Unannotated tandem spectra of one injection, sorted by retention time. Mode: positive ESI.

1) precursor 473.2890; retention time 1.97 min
379.1476 13
287.1844 13
243.1144 19
229.1068 27
211.1311 13
188.0710 37
171.0989 14
156.0853 32
146.0648 22
145.0894 14
144.0853 100
130.0705 17
118.0686 23
70.0691 25

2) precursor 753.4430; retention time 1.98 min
518.7530 29
517.3278 33
404.2431 36
254.2570 23
233.1331 24
226.1260 40
185.1347 92
140.1104 100
139.1283 24
115.0929 70
102.0603 42
86.1004 37
84.0467 77
70.0691 61

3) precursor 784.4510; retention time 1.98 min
784.4525 21
759.3862 13
731.3899 12
699.3478 12
595.3411 14
557.2836 10
482.2507 11
185.1341 91
140.1125 100
136.0804 45
102.0578 37
91.0572 10
86.1005 11
84.0473 40

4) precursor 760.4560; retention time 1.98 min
620.3135 30
523.2705 19
467.7260 15
250.1721 14
249.1679 39
231.1069 20
226.1272 85
203.1070 14
136.0818 100
115.0916 66
102.0586 51
86.1014 30
84.0484 54
70.0707 39

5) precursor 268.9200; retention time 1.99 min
245.1344 13
237.0614 10
154.0710 13
152.0712 11
151.0996 7
151.0904 18
149.1122 9
143.0890 15
140.0607 7
136.0665 100
126.1126 7
126.0358 7
124.0029 7
123.0987 48

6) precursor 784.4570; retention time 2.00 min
557.7754 13
557.2771 17
545.2394 19
528.2678 17
513.2003 13
482.2471 22
226.1355 12
185.1356 100
140.1114 73
137.0787 11
136.0783 20
102.0598 24
86.0997 16
84.0504 52

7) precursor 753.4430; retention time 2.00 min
753.4354 26
745.4231 42
686.4091 18
518.7601 24
517.3206 31
404.2318 17
233.1324 19
226.1220 19
185.1359 100
140.1130 54
136.0822 20
102.0608 49
86.1013 32
84.0490 57

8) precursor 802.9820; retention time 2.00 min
264.1430 9
247.1193 21
226.1277 35
200.1550 16
199.1514 100
198.1277 15
174.0824 10
154.1281 60
153.1450 24
136.0828 25
115.0905 25
86.0989 16
84.0841 13
70.0671 22

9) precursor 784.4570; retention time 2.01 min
659.3608 30
656.3306 33
611.3036 18
595.3428 26
226.1222 18
186.1338 19
185.1359 91
140.1148 100
136.0835 23
115.0914 29
102.0601 61
84.0494 21
83.0515 23
70.0686 17

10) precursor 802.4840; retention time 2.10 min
264.1448 17
234.1373 17
227.1284 17
226.1286 89
200.1546 22
199.1517 100
154.1286 63
153.1443 20
136.0801 37
115.0893 31
98.0654 19
84.0839 17
84.0486 17
70.0665 36

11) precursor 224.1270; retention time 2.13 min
224.1256 93
209.0962 56
208.0933 54
183.0941 60
182.0873 64
168.0754 27
154.0706 31
143.0664 85
142.0695 83
130.0713 36
129.0730 39
128.0664 52
116.0559 58
115.0597 100

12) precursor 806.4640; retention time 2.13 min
806.4635 15
758.3984 9
665.3339 8
557.2806 10
282.2890 9
233.1444 9
185.1349 100
140.1107 73
136.0813 43
115.0884 11
102.0598 53
101.0750 8
84.0495 24
70.0682 16

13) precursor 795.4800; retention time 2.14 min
578.4678 6
537.2602 8
249.1676 7
247.1117 11
226.1274 20
198.1276 10
185.1343 100
140.1108 29
136.0803 17
122.0677 7
115.0915 33
102.0584 8
84.0474 11
70.0709 18

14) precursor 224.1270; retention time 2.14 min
224.1252 99
209.1010 31
208.0957 27
183.1003 37
182.0896 38
168.0743 23
143.0658 45
142.0686 42
140.0521 19
130.0709 21
129.0729 31
128.0663 23
117.0621 18
115.0584 100

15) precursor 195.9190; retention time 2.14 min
182.0717 13
169.0880 21
156.9605 15
147.0973 35
143.0895 10
138.9568 100
137.0667 12
132.0780 10
128.0620 13
107.0525 11
91.0651 12
91.0565 19
78.9900 18
72.9391 34

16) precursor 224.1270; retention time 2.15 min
224.1252 100
209.1015 36
208.0956 28
183.0963 48
182.0894 22
168.0749 24
156.0868 18
143.0661 57
142.0681 41
130.0697 23
129.0728 20
128.0691 20
116.0575 22
115.0590 91

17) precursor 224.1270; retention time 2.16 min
224.1257 95
209.1001 31
208.0948 22
183.0962 29
182.0917 21
181.0838 18
156.0840 18
143.0651 48
142.0714 31
141.0622 22
129.0755 20
128.0673 25
116.0564 22
115.0585 100

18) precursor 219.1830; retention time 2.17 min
203.1489 60
173.1013 23
161.1418 34
133.1091 27
131.0844 29
121.1049 37
119.0871 53
115.0566 23
105.0748 100
103.0596 21
93.0753 27
91.0571 71
79.0605 25
77.0422 24

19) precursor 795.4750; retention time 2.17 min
759.4847 9
594.4345 10
578.4214 12
278.1579 12
233.1289 10
226.1262 28
186.1391 12
185.1340 100
181.1051 8
140.1119 49
136.0805 28
115.0900 25
102.0604 8
70.0710 10

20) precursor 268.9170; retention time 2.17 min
245.0885 41
196.2013 25
192.0941 11
168.0869 15
155.1073 12
152.0636 20
136.0691 100
132.0911 13
130.0691 11
122.1110 14
105.0767 22
92.0497 12
83.0900 11
77.0481 11

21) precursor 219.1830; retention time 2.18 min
203.1477 100
173.1013 27
145.1063 38
133.1057 63
131.0879 43
130.0807 34
129.0747 24
121.1046 31
119.0907 56
117.0742 23
115.0560 25
107.0866 23
105.0729 67
91.0567 32

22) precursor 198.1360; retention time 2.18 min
154.0726 6
138.9527 43
127.0593 6
120.9492 7
114.9690 5
103.0608 8
92.0637 13
91.0583 100
90.9617 5
90.9525 6
86.0653 5
79.0599 8
78.9905 13
72.9391 8

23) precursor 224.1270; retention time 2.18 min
224.1248 97
209.1028 25
208.0943 23
183.0983 26
182.0892 21
155.0703 18
154.0704 29
143.0692 56
142.0700 36
142.0561 24
130.0739 17
129.0717 29
116.0570 32
115.0587 100

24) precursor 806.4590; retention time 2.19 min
806.4540 19
735.9200 16
694.6206 25
551.2964 17
397.7000 21
261.1332 17
226.1204 35
209.0761 21
185.1338 100
140.1091 19
136.0790 17
102.0601 47
84.0483 36
70.0685 16

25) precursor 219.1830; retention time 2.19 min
204.1497 26
203.1526 87
170.1129 20
161.1399 22
145.1050 31
133.1046 56
131.0899 27
129.0724 22
121.1067 62
119.0897 65
117.0743 34
115.0590 31
105.0739 87
91.0593 100

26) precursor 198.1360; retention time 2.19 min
187.0653 7
165.0701 12
141.0817 8
140.9521 15
138.9555 56
120.9591 6
120.9464 15
117.0721 10
115.0608 10
96.9685 6
92.0629 22
91.0573 100
78.9894 19
72.9445 11

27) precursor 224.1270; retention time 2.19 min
224.1235 100
209.0966 62
208.0910 25
183.0964 37
182.0895 28
181.0854 22
155.0682 32
143.0650 61
142.0667 26
130.0694 28
129.0712 42
128.0660 35
127.0555 26
115.0594 91

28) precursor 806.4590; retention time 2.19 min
806.4648 47
681.8796 24
667.2854 34
659.3478 46
656.8557 23
627.3293 28
290.1855 42
226.1299 32
185.1311 100
140.1099 55
136.0814 38
102.0562 39
86.1005 30
84.0448 32

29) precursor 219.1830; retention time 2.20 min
219.1818 33
203.1508 100
173.1021 36
161.1317 24
161.1022 27
145.1043 48
133.1043 50
130.0802 23
129.0760 23
128.0693 23
121.1061 30
119.0911 68
105.0732 50
91.0592 41

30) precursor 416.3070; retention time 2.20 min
221.1895 1
220.1859 15
219.1819 100
204.1545 5
203.1501 39
187.1176 1
161.1377 2
133.1069 2
121.1058 3
119.0907 2
91.0591 4

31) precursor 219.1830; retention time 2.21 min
219.1817 20
204.1546 36
203.1498 85
143.0934 35
141.0735 20
140.9418 31
133.1071 80
131.0907 55
130.0778 25
121.1044 66
119.0898 92
115.0556 22
105.0750 76
91.0558 100

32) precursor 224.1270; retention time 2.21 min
197.1119 27
183.1019 62
168.0738 44
167.0763 31
155.0685 46
143.0671 31
142.0670 26
141.0657 68
128.0698 41
123.0570 26
122.9529 36
116.0547 51
115.0594 100
81.0723 25

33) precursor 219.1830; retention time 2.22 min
203.1505 100
188.1305 26
161.1017 25
147.0832 31
145.1089 32
143.0826 25
133.1059 45
130.0798 30
129.0794 46
121.1035 34
119.0909 67
117.0708 31
105.0740 74
91.0600 48

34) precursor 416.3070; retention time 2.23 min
221.1885 1
220.1857 14
219.1814 100
204.1554 3
203.1495 34
175.1501 1
161.1360 1
133.1062 3
121.1056 2
119.0884 2
91.0573 2

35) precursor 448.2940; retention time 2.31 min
348.8330 8
265.1704 12
200.1586 23
196.1100 34
191.1610 11
174.1351 25
156.1484 24
154.1792 10
143.0856 35
138.1308 13
130.0697 100
125.0774 8
120.0852 27
98.0991 9

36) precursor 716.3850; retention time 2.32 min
341.1903 10
329.1881 4
314.1909 7
313.2024 20
279.1437 8
261.1318 13
234.1336 18
233.1356 39
201.1212 4
200.1129 100
159.0813 3
136.0812 11
116.0761 10
70.0672 6

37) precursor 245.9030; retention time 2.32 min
205.1487 10
203.0877 9
192.0063 32
191.0079 13
156.0867 8
150.9188 13
149.9127 47
146.0967 8
132.0515 8
131.0782 8
124.0930 100
116.0618 8
107.0669 19
77.0445 9

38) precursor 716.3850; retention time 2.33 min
346.9427 2
341.1956 15
314.2006 10
313.1970 14
279.1371 2
261.1302 11
234.1386 8
233.1359 48
201.1142 12
200.1138 100
172.1203 2
138.0855 2
136.0794 10
116.0749 3

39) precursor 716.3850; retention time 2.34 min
341.1957 9
333.2941 6
314.2096 6
313.1956 19
279.1426 5
261.1342 12
234.1416 4
233.1362 41
229.1682 3
201.1197 12
200.1139 100
136.0804 8
116.0771 9
70.0708 6

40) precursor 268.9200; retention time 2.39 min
222.1568 20
205.1802 13
180.1081 35
168.0884 19
166.0889 17
164.9417 12
155.0868 15
150.9219 14
138.0975 27
137.1019 20
136.0680 100
132.9103 40
78.9882 13
70.0343 12

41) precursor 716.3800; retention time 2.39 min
389.2337 4
341.1902 12
314.2000 5
313.2058 15
296.1130 5
279.1415 11
261.1322 14
234.1432 10
233.1359 37
201.1148 11
200.1133 100
136.0817 14
116.0736 6
70.0676 5

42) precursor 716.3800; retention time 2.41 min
341.1940 21
314.2022 4
313.1958 14
279.1460 6
262.1339 4
261.1316 15
234.1404 8
233.1380 43
211.1479 5
201.1149 8
200.1141 100
136.0833 14
116.0779 7
70.0679 4

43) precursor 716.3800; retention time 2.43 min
700.3801 3
341.1967 23
317.9292 4
313.1961 15
279.1341 10
261.1319 10
234.1392 8
233.1364 41
201.1130 10
200.1133 100
136.0789 8
116.0725 14
70.0711 4
68.0516 4

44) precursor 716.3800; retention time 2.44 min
381.7003 7
341.1981 7
313.1994 24
279.1481 6
262.1819 7
261.1326 10
234.1443 8
233.1381 63
201.1144 18
200.1141 100
136.0806 23
126.0563 5
116.0772 13
70.0687 14

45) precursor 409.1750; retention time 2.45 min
409.1726 100
339.8676 17
338.8595 11
309.0038 7
291.8531 7
290.1145 9
268.2518 7
191.1137 11
189.0845 7
185.0760 24
178.0934 8
153.1148 8
152.1090 23
130.0681 23

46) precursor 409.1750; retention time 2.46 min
409.1720 100
289.1046 6
259.1272 7
245.0752 9
206.1078 7
205.1801 8
185.0760 13
158.0843 6
158.0673 7
152.1097 6
142.0694 6
130.0717 9
108.0869 5
100.0161 5

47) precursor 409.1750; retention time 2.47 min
409.1747 100
338.8548 3
290.1057 2
289.1111 3
248.8870 4
235.7901 2
232.1202 6
207.1067 3
206.1005 5
185.0785 24
147.0669 2
132.0490 6
130.0703 16
128.0539 3

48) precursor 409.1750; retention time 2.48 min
409.1750 100
289.1197 6
232.1146 2
220.1201 5
213.1024 3
206.1012 2
185.1131 3
185.0757 25
166.1264 6
157.0787 3
154.0437 2
152.1151 5
132.0554 3
130.0702 19

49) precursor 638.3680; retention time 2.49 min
541.3052 3
360.2015 29
264.1606 3
264.1451 11
263.1477 100
252.1846 3
167.0571 3
160.1412 3
153.1123 5
152.1441 4
152.1134 58
126.0586 8
96.0467 3
70.0701 13

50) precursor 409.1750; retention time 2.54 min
409.1714 100
353.0649 6
338.8651 8
289.1014 8
268.0112 2
220.1166 2
208.0196 2
206.1017 2
185.0782 10
158.0624 2
157.0832 2
145.0812 3
144.0864 2
130.0709 13

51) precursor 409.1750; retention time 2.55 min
409.1753 100
356.8685 9
338.8658 7
289.1149 4
278.8982 4
232.1180 4
223.1311 5
210.1106 5
185.0867 5
175.0925 5
154.0670 4
152.1147 5
142.0669 5
130.0668 13

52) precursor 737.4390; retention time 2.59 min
378.2596 6
361.2036 9
360.2020 46
279.1789 26
264.1501 16
263.1488 100
251.1844 18
213.1307 3
195.1134 3
169.1409 3
153.1175 3
152.1135 48
126.0584 8
70.0701 8

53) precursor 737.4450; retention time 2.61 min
378.2558 4
361.2081 7
360.2028 38
349.1910 4
279.1773 18
264.1532 6
263.1484 100
252.1841 4
251.1836 27
222.1321 5
166.0914 5
152.1118 35
126.0601 9
70.0683 3

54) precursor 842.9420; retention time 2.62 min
842.9453 100
829.9500 23
829.4573 36
828.9506 27
820.9363 46
772.4021 33
763.9043 34
705.3610 27
704.8632 30
690.8661 38
680.3307 25
671.8688 24
568.2384 26
361.2026 23

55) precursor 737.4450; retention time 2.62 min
378.2516 9
361.2032 10
360.2018 62
279.1786 17
264.1522 14
264.1219 5
263.1479 100
251.1784 24
226.1317 5
152.1101 51
126.0607 10
120.0840 6
115.0894 6
70.0695 8

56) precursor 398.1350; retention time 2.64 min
296.3065 7
291.8290 2
204.2023 4
204.1308 12
202.0745 3
165.0137 5
156.0841 4
148.0696 12
141.1058 3
137.0734 6
136.0683 100
119.0395 9
81.0744 3
70.0673 3

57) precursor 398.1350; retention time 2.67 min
340.1517 6
296.2978 11
204.1364 5
203.7827 6
178.0954 6
169.0933 5
166.1253 6
160.0656 5
148.0657 9
137.0668 23
136.0672 100
119.0413 9
110.0602 6
80.9774 5

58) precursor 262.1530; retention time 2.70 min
262.1523 27
248.1284 5
247.1265 32
246.1203 100
232.1055 11
203.1376 16
202.1287 5
188.1129 5
187.1057 12
186.0973 15
146.1004 4
146.0672 4
145.0686 4
130.0687 4

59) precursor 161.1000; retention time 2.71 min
146.0760 45
145.0691 62
132.0588 14
131.0547 100
128.0673 32
127.0596 42
121.0702 57
117.0747 24
116.0657 12
115.0580 46
105.0751 42
103.0587 62
91.0581 60
77.0426 46

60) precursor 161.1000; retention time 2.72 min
146.0779 34
145.0704 43
131.0540 100
129.0712 10
128.0675 21
127.0601 24
121.0691 31
117.0751 27
116.0657 10
115.0596 40
105.0741 47
103.0586 31
91.0583 42
77.0429 40

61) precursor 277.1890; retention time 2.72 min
236.1811 11
235.1758 96
219.1450 12
217.1639 7
180.1165 8
179.1125 100
163.0816 10
150.9194 6
149.9118 8
133.9173 16
132.9083 11
131.0885 7
129.0760 7
123.0495 7

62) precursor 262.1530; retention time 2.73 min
262.1529 24
248.1302 3
247.1265 31
246.1208 100
232.1033 11
206.0906 3
203.1365 15
202.1308 3
188.1092 4
187.1053 14
186.0984 13
173.0873 3
172.0808 3
146.1015 4

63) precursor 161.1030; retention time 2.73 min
146.0764 50
145.0695 59
132.0603 16
131.0541 100
128.0663 38
127.0595 35
121.0700 49
117.0725 26
115.0591 51
105.0743 44
103.0583 53
91.0584 53
79.0594 13
77.0423 41

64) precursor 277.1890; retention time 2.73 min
236.1784 19
235.1771 96
219.1460 13
217.1700 7
180.1154 12
179.1128 100
163.0818 7
149.9109 7
133.9160 13
132.9096 9
131.0927 7
129.0736 8
123.0490 7
91.0578 8

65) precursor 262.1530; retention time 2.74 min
262.1531 26
248.1300 3
247.1274 32
246.1207 100
232.1043 14
206.0880 4
205.0805 3
203.1374 17
202.1297 4
188.1104 5
187.1065 17
186.0982 13
172.0818 3
146.1016 4

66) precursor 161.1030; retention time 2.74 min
146.0782 44
145.0699 55
131.0540 100
128.0659 20
127.0592 33
121.0693 40
117.0739 29
116.0652 16
115.0589 56
105.0744 64
103.0582 48
91.0579 41
79.0576 11
77.0430 37

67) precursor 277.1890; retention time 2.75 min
236.1825 16
235.1766 91
219.1444 14
217.1661 10
180.1166 10
179.1121 100
163.0821 7
159.0863 5
133.9153 9
132.9077 6
131.0904 6
129.0746 5
123.0492 10
115.0577 5

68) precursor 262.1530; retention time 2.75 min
262.1514 30
247.1266 34
246.1207 100
232.1057 13
204.1389 3
203.1374 16
202.1295 3
188.1124 5
187.1047 13
186.0982 14
173.0899 3
172.0791 3
146.1026 4
145.0689 4

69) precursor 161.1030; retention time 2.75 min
146.0779 44
145.0708 51
132.0594 15
131.0544 100
128.0664 37
127.0586 42
121.0699 48
117.0746 26
116.0637 12
115.0586 48
105.0745 51
103.0587 47
91.0585 41
77.0421 38

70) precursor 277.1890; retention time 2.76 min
236.1813 13
235.1773 93
219.1452 11
217.1659 7
180.1151 11
179.1134 100
163.0808 11
133.9168 8
132.9081 8
131.0915 7
129.0740 6
123.0493 9
107.0528 6
91.0596 7

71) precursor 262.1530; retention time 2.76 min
262.1539 28
247.1273 30
246.1207 100
232.1051 16
206.0891 4
205.0811 3
203.1371 14
202.1308 3
188.1107 3
187.1052 16
186.0975 13
172.0831 4
146.1004 3
145.0689 3

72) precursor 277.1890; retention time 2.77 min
236.1818 12
235.1764 100
219.1453 11
217.1651 7
180.1165 5
179.1123 91
163.0808 6
159.0872 4
150.9184 5
149.9103 7
133.9149 8
132.9096 9
129.0734 7
123.0489 8

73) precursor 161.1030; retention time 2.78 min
146.0777 42
145.0699 56
131.0540 100
128.0659 31
127.0587 31
121.0702 59
117.0740 20
116.0660 11
115.0589 46
105.0736 54
103.0587 48
91.0581 48
79.0584 10
77.0432 28

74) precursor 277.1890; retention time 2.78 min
236.1799 9
235.1770 88
219.1470 11
217.1664 8
180.1181 12
179.1134 100
167.9225 6
163.0810 8
150.9199 10
149.9102 19
133.9162 14
132.9093 13
123.0487 9
91.0577 8

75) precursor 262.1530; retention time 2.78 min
262.1527 30
248.1324 4
247.1273 37
246.1207 100
232.1035 15
206.0865 6
203.1375 11
202.1296 5
188.1129 6
187.1060 15
186.0988 13
172.0812 4
147.0827 4
146.1028 4

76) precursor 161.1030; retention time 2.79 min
146.0792 42
145.0706 45
131.0537 100
128.0673 40
127.0586 24
122.0734 11
121.0692 31
117.0726 30
115.0590 40
105.0751 41
103.0586 32
93.0766 12
91.0579 37
77.0423 30

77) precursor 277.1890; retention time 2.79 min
236.1816 19
235.1765 100
219.1463 12
217.1665 9
180.1189 8
179.1128 85
167.9250 17
163.0770 13
151.9270 12
150.9202 14
149.9127 25
133.9168 29
132.9091 29
131.0896 7

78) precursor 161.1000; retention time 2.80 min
146.0782 49
145.0707 56
131.0529 100
128.0666 40
127.0597 46
121.0699 62
117.0683 10
116.0657 14
115.0587 39
105.0745 54
103.0579 42
91.0578 50
79.0565 12
77.0419 24

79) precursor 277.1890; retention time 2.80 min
235.1785 82
219.1459 16
185.9331 12
180.1197 12
179.1146 100
179.1034 25
167.9217 17
151.9275 23
150.9193 52
149.9087 90
133.9158 85
132.9084 75
131.0909 13
123.0481 19

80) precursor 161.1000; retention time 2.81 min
146.0781 38
145.0724 34
132.0575 24
131.0544 91
129.0742 16
128.0702 54
127.0652 17
121.0642 53
117.0766 28
115.0593 30
105.0723 44
103.0599 40
91.0598 53
77.0412 100

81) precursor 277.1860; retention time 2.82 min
235.1767 91
217.1660 11
201.0532 13
179.1134 58
168.9254 10
167.9243 36
151.9364 13
151.9224 43
150.9225 40
149.9114 86
133.9165 100
132.9088 81
128.0670 11
106.0811 13

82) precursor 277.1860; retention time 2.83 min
235.1763 28
201.0543 19
198.9372 12
195.9221 12
179.1149 36
177.9093 17
168.9306 10
167.9211 53
152.9247 13
151.9227 41
150.9204 66
149.9124 98
133.9158 100
132.9079 78

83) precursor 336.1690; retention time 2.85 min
276.9004 23
184.1170 28
172.1171 100
171.1098 70
170.1018 83
157.0954 72
125.0467 22
123.0502 59
119.0544 40
107.0558 38
103.0543 40
95.0538 39
91.0594 46
77.0424 28

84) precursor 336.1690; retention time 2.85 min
188.1136 11
184.1170 40
172.1190 100
171.1095 21
170.1034 38
157.0936 40
156.0831 23
147.0479 13
123.0481 49
119.0519 46
107.0523 11
95.0538 24
91.0566 14
77.0385 25

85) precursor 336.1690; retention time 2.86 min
258.9041 31
244.1023 18
184.1204 40
173.1246 14
172.1178 100
171.1128 59
170.1053 66
157.0939 48
156.0861 42
123.0491 77
119.0537 33
103.0614 16
95.0534 22
77.0433 15

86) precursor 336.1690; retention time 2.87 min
276.9109 26
258.9072 24
184.1152 39
172.1222 65
171.1091 36
170.1027 38
165.0598 19
157.0943 100
156.0891 36
147.0486 15
123.0515 55
119.0533 43
95.0531 32
91.0604 33

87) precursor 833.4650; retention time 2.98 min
833.4620 100
824.9660 12
823.9564 15
819.9640 13
819.4508 11
818.9613 17
818.6597 17
811.4484 11
810.9554 18
801.9528 11
769.4243 13
762.9163 15
762.4294 20
197.1422 13

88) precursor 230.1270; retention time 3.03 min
185.1155 10
184.1184 91
171.1084 30
170.1018 100
169.0964 12
168.0856 49
156.0820 12
153.0730 10
152.0587 11
141.0757 23
128.0678 35
127.0583 10
115.0597 35
91.0600 18

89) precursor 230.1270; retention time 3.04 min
184.1205 96
182.1034 14
171.1099 56
170.1024 100
169.0929 62
168.0846 37
167.0946 16
156.0847 39
155.0853 18
141.0741 14
129.0760 24
128.0657 67
127.0602 17
115.0585 31

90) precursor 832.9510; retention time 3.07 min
824.4526 61
823.9566 64
819.4800 61
818.9553 100
810.9496 58
796.9388 53
762.9221 95
762.4108 77
726.8611 46
680.8845 81
669.3967 40
567.2988 46
197.1336 42
136.0780 40

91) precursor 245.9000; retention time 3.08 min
207.0454 8
191.0020 18
178.9747 11
165.9339 12
156.1048 9
150.9242 9
149.9491 12
149.9098 30
144.0476 55
132.9067 32
131.0540 33
124.0911 21
107.0702 10
103.0570 100
